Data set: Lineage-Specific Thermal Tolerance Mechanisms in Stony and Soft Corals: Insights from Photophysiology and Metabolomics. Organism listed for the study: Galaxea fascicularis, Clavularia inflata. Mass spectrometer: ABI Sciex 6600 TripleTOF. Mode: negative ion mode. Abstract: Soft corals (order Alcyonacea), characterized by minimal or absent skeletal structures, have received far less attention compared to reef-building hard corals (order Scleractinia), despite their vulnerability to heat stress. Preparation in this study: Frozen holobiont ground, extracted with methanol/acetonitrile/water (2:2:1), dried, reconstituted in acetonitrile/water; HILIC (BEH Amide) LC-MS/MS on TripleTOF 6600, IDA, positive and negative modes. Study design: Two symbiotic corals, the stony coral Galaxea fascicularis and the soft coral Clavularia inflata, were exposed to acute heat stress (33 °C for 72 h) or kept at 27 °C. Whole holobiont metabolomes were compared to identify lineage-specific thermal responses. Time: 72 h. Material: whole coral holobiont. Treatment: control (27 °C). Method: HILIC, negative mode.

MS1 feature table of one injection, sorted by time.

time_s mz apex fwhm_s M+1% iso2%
108 89.024 2.7e3 5 - -
108 349.201 3.1e4 6 23 -
108 572.310 2.3e4 7 - -
108 248.077 2.2e4 10 - -
108 337.236 1.8e4 3 - -
108 849.465 1.0e4 6 43 -
108 264.063 9.5e3 16 - -
108 323.095 8.1e3 10 - -
108 538.262 7.5e3 5 - -
108 84.009 5.3e3 9 - -
108 344.087 4.6e3 10 - -
108 321.170 4.1e3 9 - -
109 898.618 3.9e4 11 57 -
109 331.190 3.6e4 3 - -
109 313.180 3.4e4 3 - -
109 818.587 2.3e4 7 52 39
109 856.643 1.9e4 8 - -
109 857.607 1.8e4 11 - -
109 520.253 1.7e4 3 - -
109 305.175 1.6e4 5 - -
109 842.634 1.4e4 7 55 -
109 261.018 1.3e4 9 - -
109 423.106 1.2e4 9 22 -
109 391.135 1.1e4 9 - -
109 413.180 1.0e4 23 - -
109 494.237 8.8e3 3 - -
109 547.308 8.4e3 7 - -
109 101.024 6.8e3 9 - -
109 131.034 5.7e3 10 - -
109 339.141 5.3e3 14 - -
109 324.013 3.3e3 7 - -
109 941.622 3.2e3 6 - -
109 421.096 2.7e3 6 - -
110 234.044 3.5e4 39 - -
110 358.161 3.1e4 12 - -
110 273.072 2.4e4 9 - -
110 545.292 1.2e4 7 34 -
110 253.048 6.5e3 28 - -
110 453.125 5.4e3 10 - -
110 486.276 4.0e3 9 - -
110 227.068 4.0e3 42 - -
110 878.608 3.9e3 4 - -
110 996.545 3.8e3 44 - -
110 840.601 3.6e3 4 - -
110 781.594 3.1e3 12 - -
110 222.397 2.7e3 14 - -
110 1016.571 2.6e3 5 - -
110 329.117 2.5e3 6 - -
110 423.199 2.4e3 5 - -
110 367.211 2.4e4 7 20 -
110 378.093 2.2e4 24 - -
110 377.119 1.9e4 11 - -
110 1036.556 9.6e3 27 58 -
110 368.117 7.1e3 51 - -
110 572.170 7.0e3 9 - -
110 284.044 5.2e3 9 - -
110 323.185 5.2e3 9 - -
110 227.033 4.6e3 12 - -
110 567.154 3.3e3 9 - -
110 567.299 3.0e3 3 - -
110 379.175 2.8e3 41 - -
111 896.601 2.6e4 9 55 -
111 852.608 2.2e4 11 52 -
111 356.144 2.1e4 12 17 -
111 754.579 1.4e4 7 42 -
111 908.567 1.3e4 8 67 72
111 894.587 1.0e4 9 53 -
111 850.590 8.5e3 5 60 -
111 167.082 8.2e3 15 - -
111 391.211 7.9e3 22 - -
111 463.155 7.4e3 13 - -
111 793.573 6.8e3 8 - -
111 791.558 6.6e3 9 77 -
111 653.377 5.7e3 13 - -
111 507.275 5.7e3 14 - -
111 373.199 5.5e3 5 - -
111 940.621 5.2e3 11 - -
111 939.604 4.8e3 8 - -
111 256.049 4.5e3 7 - -
111 365.096 3.8e3 10 - -
111 291.143 3.7e3 8 - -
111 566.216 3.5e3 19 - -
111 1013.563 2.8e3 5 - -
111 768.596 2.6e3 3 - -
111 286.044 2.5e3 5 - -
112 858.605 2.6e4 12 - -
112 355.114 2.1e4 36 - -
112 328.113 1.1e4 9 - -
112 139.051 9.5e3 12 - -
112 864.574 8.3e3 11 49 -
112 359.162 7.1e3 12 - -
112 711.194 6.1e3 26 62 -
112 627.266 2.3e3 5 - -
112 432.106 2.0e4 9 28 15
112 1035.552 1.7e4 26 - -
112 860.604 8.0e3 8 - -
112 793.581 6.7e3 5 - -
112 341.097 5.4e3 18 - -
112 996.562 4.3e3 5 - -
112 388.074 2.6e3 4 - -
